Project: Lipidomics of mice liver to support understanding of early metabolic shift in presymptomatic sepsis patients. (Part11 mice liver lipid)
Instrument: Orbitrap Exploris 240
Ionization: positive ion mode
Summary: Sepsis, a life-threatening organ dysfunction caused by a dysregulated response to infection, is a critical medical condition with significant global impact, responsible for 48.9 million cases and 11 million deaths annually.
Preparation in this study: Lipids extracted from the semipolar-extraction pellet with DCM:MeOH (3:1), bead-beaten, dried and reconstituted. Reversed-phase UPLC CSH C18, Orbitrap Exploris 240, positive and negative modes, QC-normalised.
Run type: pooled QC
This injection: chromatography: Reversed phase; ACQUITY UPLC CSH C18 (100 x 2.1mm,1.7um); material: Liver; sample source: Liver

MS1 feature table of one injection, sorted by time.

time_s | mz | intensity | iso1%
625 | 689.513 | 2.6e5 | -
625 | 242.121 | 2.2e5 | -
625 | 904.472 | 2.1e5 | -
626 | 745.622 | 1.8e6 | 53
626 | 1194.287 | 5.3e5 | -
626 | 793.549 | 4.6e5 | -
626 | 824.614 | 3.2e5 | -
626 | 752.561 | 5.3e5 | -
626 | 862.633 | 5.0e5 | -
626 | 1164.310 | 3.7e5 | -
627 | 788.029 | 2.0e6 | 19
627 | 734.570 | 1.9e6 | -
627 | 792.590 | 1.5e6 | -
627 | 817.192 | 1.4e6 | -
627 | 818.194 | 1.3e6 | 65
627 | 1172.305 | 1.3e6 | -
627 | 813.522 | 8.3e5 | -
627 | 794.606 | 7.3e5 | 51
627 | 1172.803 | 7.3e5 | -
627 | 684.557 | 6.9e5 | 55
627 | 1060.345 | 5.4e5 | -
627 | 758.606 | 4.6e5 | 59
627 | 867.471 | 2.7e5 | -
628 | 608.526 | 1.2e6 | -
628 | 853.507 | 8.0e5 | -
628 | 1193.784 | 7.4e5 | -
628 | 762.595 | 6.1e5 | -
628 | 843.648 | 5.8e5 | -
628 | 836.530 | 5.3e5 | 76
628 | 1020.219 | 5.1e5 | 88
628 | 359.029 | 4.6e5 | -
628 | 824.473 | 3.8e5 | -
628 | 1039.313 | 3.1e5 | -
628 | 268.978 | 3.0e5 | -
628 | 627.533 | 1.7e6 | 48
628 | 1171.300 | 1.1e6 | 192
628 | 1183.291 | 9.5e5 | 34
628 | 808.510 | 7.6e5 | -
628 | 963.251 | 6.6e5 | -
628 | 1006.283 | 6.2e5 | -
628 | 837.618 | 5.7e5 | -
628 | 827.628 | 5.2e5 | 60
628 | 299.062 | 5.1e5 | -
628 | 999.180 | 4.6e5 | -
628 | 355.070 | 4.1e5 | -
628 | 1164.812 | 3.7e5 | -
629 | 782.567 | 7.2e5 | -
629 | 793.593 | 6.6e5 | -
629 | 331.248 | 4.1e5 | -
629 | 249.826 | 2.2e5 | -
630 | 203.086 | 1.1e6 | -
630 | 1182.292 | 9.9e5 | 121
630 | 758.569 | 6.3e5 | 61
630 | 999.425 | 6.0e5 | 77
630 | 740.556 | 4.6e5 | -
630 | 747.561 | 3.6e5 | -
630 | 747.629 | 3.4e5 | -
630 | 227.450 | 3.3e5 | -
630 | 1040.335 | 1.3e6 | 97
630 | 1431.001 | 8.3e5 | 87
630 | 999.153 | 6.9e5 | -
630 | 1019.216 | 5.7e5 | -
630 | 1025.301 | 3.9e5 | -
630 | 371.102 | 3.0e5 | -
631 | 1031.316 | 6.4e5 | 48
631 | 1183.795 | 5.6e5 | -
631 | 609.527 | 5.5e5 | -
631 | 1175.304 | 3.7e5 | -
631 | 936.460 | 3.7e5 | -
631 | 721.506 | 3.5e5 | -
631 | 681.522 | 2.9e5 | -
632 | 807.509 | 2.0e6 | -
632 | 842.646 | 1.8e6 | -
632 | 750.558 | 1.7e6 | 59
632 | 1398.989 | 1.0e6 | -
632 | 766.579 | 5.8e5 | -
632 | 965.253 | 4.9e5 | -
632 | 964.253 | 4.4e5 | -
632 | 766.537 | 3.8e5 | -
632 | 783.572 | 3.3e5 | -
632 | 852.507 | 1.5e6 | -
632 | 1342.925 | 9.0e5 | 72
632 | 203.081 | 6.0e5 | -
632 | 778.654 | 4.1e5 | -
632 | 614.484 | 3.8e5 | -
632 | 570.456 | 3.6e5 | -
632 | 784.584 | 3.4e5 | -
632 | 285.010 | 3.4e5 | -
632 | 432.280 | 2.1e5 | -
633 | 236.168 | 3.7e5 | -
633 | 867.471 | 2.9e5 | -
634 | 765.576 | 1.5e6 | -
634 | 812.518 | 1.3e6 | -
634 | 1047.201 | 2.8e5 | -
634 | 725.535 | 2.1e5 | -
634 | 1399.992 | 8.4e5 | -
634 | 776.558 | 6.9e5 | 65
634 | 814.524 | 2.3e5 | -
634 | 828.493 | 2.1e5 | -
634 | 738.506 | 1.9e5 | -
635 | 694.497 | 6.7e5 | -
635 | 875.493 | 5.1e5 | -
635 | 965.248 | 3.1e5 | -
635 | 963.251 | 2.7e5 | -
635 | 848.511 | 2.5e5 | -
636 | 858.578 | 6.8e5 | 58
636 | 838.523 | 2.1e5 | -
637 | 371.241 | 7.5e5 | -
637 | 942.477 | 3.0e5 | 73
637 | 610.625 | 2.1e5 | -
638 | 537.535 | 3.0e5 | -
638 | 816.548 | 2.9e5 | -
638 | 820.542 | 2.1e5 | -
639 | 562.518 | 1.9e5 | -
640 | 790.609 | 3.1e5 | -
640 | 847.641 | 2.2e5 | -
641 | 772.586 | 2.5e5 | -
642 | 984.237 | 1.1e6 | 96
642 | 846.637 | 3.9e5 | -
642 | 540.535 | 3.1e5 | -
642 | 824.616 | 2.9e5 | -
645 | 214.918 | 2.7e5 | -
648 | 862.632 | 1.8e5 | 72
652 | 834.220 | 8.6e5 | 80
652 | 837.219 | 2.8e5 | -
654 | 676.589 | 8.1e5 | 56
654 | 742.573 | 8.0e5 | -
654 | 1256.002 | 2.1e5 | 87
654 | 767.539 | 5.4e5 | -
654 | 838.217 | 1.9e5 | -
655 | 836.219 | 5.9e5 | -
655 | 690.604 | 2.2e5 | -
655 | 862.252 | 2.2e5 | 75
655 | 720.524 | 1.9e5 | -
656 | 743.577 | 4.0e5 | -
656 | 788.518 | 3.2e5 | 37
656 | 858.598 | 2.2e5 | 52
656 | 766.536 | 1.2e6 | -
656 | 828.506 | 2.9e5 | -
656 | 782.505 | 1.8e5 | -
656 | 600.506 | 1.8e5 | -
657 | 834.599 | 1.4e6 | 53
657 | 850.487 | 3.1e5 | -
657 | 816.587 | 3.1e5 | -
658 | 850.572 | 2.7e5 | 56
658 | 767.623 | 1.8e5 | -
658 | 616.530 | 6.5e5 | 38
658 | 599.503 | 3.5e5 | -
659 | 621.485 | 1.1e6 | 49
659 | 637.459 | 1.0e6 | 50
659 | 371.240 | 7.1e5 | 21
659 | 644.562 | 5.4e5 | 48
660 | 774.544 | 2.1e5 | 49
660 | 883.496 | 2.1e5 | -
660 | 222.112 | 2.1e5 | -
660 | 849.650 | 2.6e5 | 56
660 | 817.593 | 1.8e5 | -
661 | 798.541 | 1.6e6 | 50
661 | 814.508 | 4.8e5 | 56
661 | 770.605 | 4.6e5 | 42
661 | 820.525 | 4.0e5 | 54
662 | 839.633 | 3.3e5 | 37
662 | 882.492 | 3.6e5 | -
662 | 784.561 | 2.9e5 | 51
662 | 860.512 | 2.1e5 | -
663 | 768.589 | 1.2e6 | 48
664 | 830.559 | 1.8e5 | -
665 | 829.679 | 2.0e5 | 46
665 | 670.188 | 2.4e5 | 69
666 | 774.252 | 2.2e5 | 75
667 | 258.098 | 1.8e5 | -
668 | 802.575 | 3.3e5 | 68
668 | 1047.202 | 3.3e5 | -
670 | 1044.204 | 5.0e5 | -
670 | 1048.201 | 2.1e5 | 42
670 | 1100.266 | 1.9e5 | 85
672 | 1045.205 | 4.8e5 | 103
672 | 801.621 | 2.8e5 | 26
672 | 825.620 | 9.6e5 | -
672 | 806.569 | 2.2e5 | -
672 | 790.633 | 2.1e5 | 52
674 | 824.616 | 1.8e6 | -
675 | 800.617 | 5.1e5 | -
675 | 826.623 | 2.9e5 | -
676 | 282.905 | 3.5e5 | -
685 | 862.251 | 4.2e5 | 80
685 | 712.289 | 2.2e5 | 62
686 | 855.150 | 2.0e5 | -
689 | 770.606 | 3.7e5 | 46
691 | 796.622 | 1.7e6 | 53
692 | 754.575 | 1.9e5 | 43
694 | 663.496 | 1.7e6 | 41
694 | 679.470 | 1.3e6 | 54
694 | 686.572 | 6.8e5 | 48
694 | 700.588 | 2.9e5 | 50
695 | 986.714 | 2.5e5 | 68
696 | 782.569 | 2.4e5 | 55
698 | 774.253 | 1.9e5 | 76
699 | 822.638 | 4.4e5 | 55
702 | 800.616 | 1.8e6 | 51
702 | 724.525 | 2.7e5 | 48
704 | 794.568 | 6.6e5 | 54
707 | 1044.203 | 3.6e5 | 102
708 | 770.569 | 1.2e6 | 47
712 | 684.556 | 1.1e6 | 55
713 | 705.486 | 1.1e6 | 53
713 | 712.587 | 6.4e5 | 50
713 | 791.511 | 2.6e5 | -
713 | 726.604 | 2.5e5 | -
713 | 689.516 | 1.0e6 | 51
713 | 674.521 | 2.9e5 | 34
714 | 668.562 | 5.5e5 | 43
714 | 825.649 | 2.1e5 | -
715 | 696.593 | 3.8e5 | 44
715 | 774.540 | 1.7e6 | 45
715 | 673.517 | 6.5e5 | -
715 | 790.507 | 5.5e5 | -
715 | 796.523 | 5.4e5 | 45
715 | 858.493 | 4.4e5 | 50
715 | 836.511 | 2.2e5 | 61
715 | 689.486 | 2.1e5 | 54
716 | 812.616 | 4.5e5 | 51
717 | 926.480 | 1.9e5 | -
718 | 371.240 | 3.8e5 | -
719 | 563.465 | 2.1e5 | -
719 | 781.621 | 1.9e5 | -
719 | 760.641 | 1.6e6 | -
720 | 862.632 | 5.4e5 | 58
721 | 772.621 | 8.4e5 | -
721 | 728.559 | 6.3e5 | 48
721 | 785.653 | 7.3e5 | 49
721 | 761.644 | 4.8e5 | -
723 | 773.625 | 4.5e5 | 28
723 | 778.575 | 7.3e5 | 47
724 | 782.569 | 1.2e6 | 51
725 | 1012.268 | 4.2e5 | 78
725 | 984.237 | 7.7e5 | 91
727 | 784.581 | 6.1e5 | 46
727 | 1015.267 | 2.0e5 | 52
728 | 908.238 | 3.0e5 | 79
730 | 910.238 | 2.3e5 | -
731 | 1047.202 | 2.4e5 | 55
732 | 1044.203 | 3.9e5 | 94
735 | 610.221 | 1.9e5 | -
741 | 970.719 | 2.7e5 | 65
743 | 760.586 | 2.7e5 | -
745 | 584.525 | 2.2e5 | -
745 | 792.590 | 2.0e6 | 48
745 | 589.480 | 4.2e5 | -
745 | 818.605 | 2.2e5 | 66
747 | 723.553 | 1.8e5 | 51
747 | 605.454 | 3.5e5 | 42
747 | 590.484 | 1.8e5 | -
748 | 895.622 | 2.4e5 | -
749 | 728.559 | 9.9e5 | 51
749 | 668.263 | 2.6e5 | 63
749 | 788.692 | 2.1e5 | -
750 | 833.650 | 1.1e6 | 55
750 | 655.470 | 1.3e6 | 40
750 | 826.572 | 4.4e5 | 49
750 | 872.569 | 3.8e5 | -
750 | 933.324 | 2.0e5 | -
750 | 425.312 | 1.9e5 | -
751 | 639.496 | 1.4e6 | 40
751 | 662.572 | 5.3e5 | -
751 | 948.360 | 3.7e5 | -
751 | 940.556 | 2.5e5 | -
751 | 934.330 | 2.1e5 | -
752 | 634.541 | 1.2e6 | 45
752 | 202.078 | 1.1e6 | -
752 | 754.575 | 8.4e5 | 47
752 | 920.330 | 6.9e5 | 70
752 | 676.588 | 2.8e5 | 53
752 | 935.330 | 2.1e5 | 62
753 | 788.540 | 3.1e5 | -
753 | 663.576 | 2.7e5 | 25
753 | 878.587 | 2.5e5 | 57
753 | 873.573 | 2.1e5 | -
753 | 758.569 | 2.0e5 | -
753 | 1046.202 | 1.9e5 | -
753 | 788.490 | 1.8e5 | -
754 | 897.296 | 7.6e5 | 44
754 | 203.086 | 2.2e5 | -
754 | 949.361 | 3.2e5 | 87
754 | 913.232 | 1.9e5 | -
755 | 807.635 | 4.7e5 | 47
758 | 965.302 | 2.4e5 | -
759 | 908.238 | 1.3e6 | 90
760 | 966.301 | 2.1e5 | -
760 | 964.301 | 2.4e5 | -
764 | 1012.268 | 4.7e5 | -
766 | 1040.299 | 5.8e5 | 95
766 | 797.588 | 4.7e5 | 40
766 | 718.295 | 4.0e5 | 35
768 | 796.585 | 9.5e5 | -
770 | 665.511 | 5.2e5 | 46
770 | 681.485 | 4.5e5 | 45
770 | 660.556 | 7.8e5 | 40
773 | 688.587 | 2.4e5 | 50
775 | 864.648 | 8.8e5 | 53
776 | 838.632 | 1.5e6 | 57
782 | 984.237 | 1.6e6 | -
782 | 1012.268 | 5.5e5 | 92
782 | 1005.167 | 1.8e5 | -
783 | 987.236 | 8.1e5 | 60
783 | 1026.283 | 2.0e5 | 93
783 | 1006.167 | 1.9e5 | 92
784 | 1015.267 | 3.1e5 | -
784 | 786.656 | 5.1e5 | 25
785 | 909.239 | 2.4e5 | -
785 | 910.238 | 2.4e5 | 49
785 | 1100.266 | 2.0e5 | 96
786 | 908.237 | 2.4e5 | -
786 | 638.572 | 1.9e6 | 46
786 | 313.274 | 3.3e5 | -
786 | 677.466 | 2.4e5 | 51
786 | 593.514 | 1.8e5 | -
787 | 652.588 | 1.4e6 | 41
787 | 1208.003 | 4.5e5 | 81
787 | 849.598 | 3.5e5 | 69
787 | 575.503 | 3.4e5 | 47
787 | 666.604 | 3.0e5 | 47
787 | 845.649 | 2.6e5 | -
787 | 337.274 | 1.8e5 | -
788 | 288.922 | 3.8e5 | -
788 | 512.416 | 2.9e5 | -
788 | 865.575 | 2.7e5 | -
788 | 368.425 | 2.5e5 | -
788 | 873.681 | 1.9e5 | -
788 | 802.285 | 2.9e5 | 75
788 | 733.545 | 2.1e5 | -
789 | 667.177 | 1.6e6 | 69
790 | 757.226 | 1.5e6 | 65
790 | 697.513 | 5.3e5 | -
790 | 726.201 | 5.0e5 | -
790 | 556.442 | 2.8e5 | -
790 | 789.079 | 1.0e6 | 50
790 | 777.947 | 8.7e5 | -
790 | 1037.271 | 8.7e5 | 88
790 | 788.955 | 6.4e5 | -
790 | 770.565 | 6.2e5 | -
790 | 1068.043 | 5.5e5 | -
790 | 643.485 | 5.1e5 | -
790 | 710.521 | 4.9e5 | -
790 | 304.300 | 3.7e5 | -
790 | 1068.291 | 3.1e5 | -
791 | 840.649 | 1.9e6 | 72
791 | 1073.460 | 1.3e6 | -
791 | 783.576 | 1.3e6 | 61
791 | 778.575 | 1.2e6 | -
791 | 1073.188 | 1.1e6 | -
791 | 1099.319 | 1.1e6 | -
791 | 765.061 | 1.0e6 | -
791 | 743.545 | 8.7e5 | -
791 | 836.616 | 8.5e5 | 75
791 | 796.335 | 8.1e5 | -
791 | 772.567 | 8.0e5 | -
791 | 718.040 | 7.9e5 | -
791 | 359.029 | 7.3e5 | -
791 | 781.451 | 7.2e5 | -
791 | 738.043 | 6.5e5 | -
791 | 785.077 | 6.4e5 | -
791 | 741.546 | 6.3e5 | -
791 | 840.117 | 5.4e5 | -
791 | 438.379 | 5.1e5 | -
791 | 778.917 | 4.6e5 | -
791 | 774.901 | 4.4e5 | -
791 | 614.484 | 4.0e5 | -
791 | 350.893 | 3.3e5 | -
792 | 203.086 | 1.7e6 | -
792 | 1073.156 | 1.3e6 | 99
792 | 1093.237 | 1.1e6 | 98
792 | 809.091 | 9.4e5 | 68
792 | 791.081 | 8.8e5 | -
792 | 763.563 | 8.7e5 | -
792 | 865.635 | 7.5e5 | -
792 | 790.534 | 7.2e5 | -
792 | 767.065 | 6.8e5 | -
792 | 770.692 | 6.4e5 | -
792 | 798.211 | 6.3e5 | -
792 | 753.053 | 6.0e5 | 96
792 | 772.440 | 6.0e5 | -
792 | 355.070 | 5.3e5 | -
792 | 570.458 | 5.2e5 | -
792 | 1024.256 | 5.2e5 | -
792 | 1082.051 | 4.4e5 | -
792 | 468.389 | 4.3e5 | -
792 | 857.838 | 4.1e5 | -
792 | 682.178 | 4.1e5 | -
792 | 733.705 | 3.9e5 | -
792 | 905.659 | 3.6e5 | -
792 | 792.584 | 2.0e6 | 24
792 | 779.574 | 1.4e6 | 49
792 | 1113.333 | 1.1e6 | -
792 | 810.599 | 1.0e6 | 72
792 | 832.609 | 8.5e5 | -
792 | 790.956 | 8.5e5 | -
792 | 730.539 | 7.9e5 | 62
792 | 779.698 | 7.7e5 | -
792 | 745.549 | 7.6e5 | -
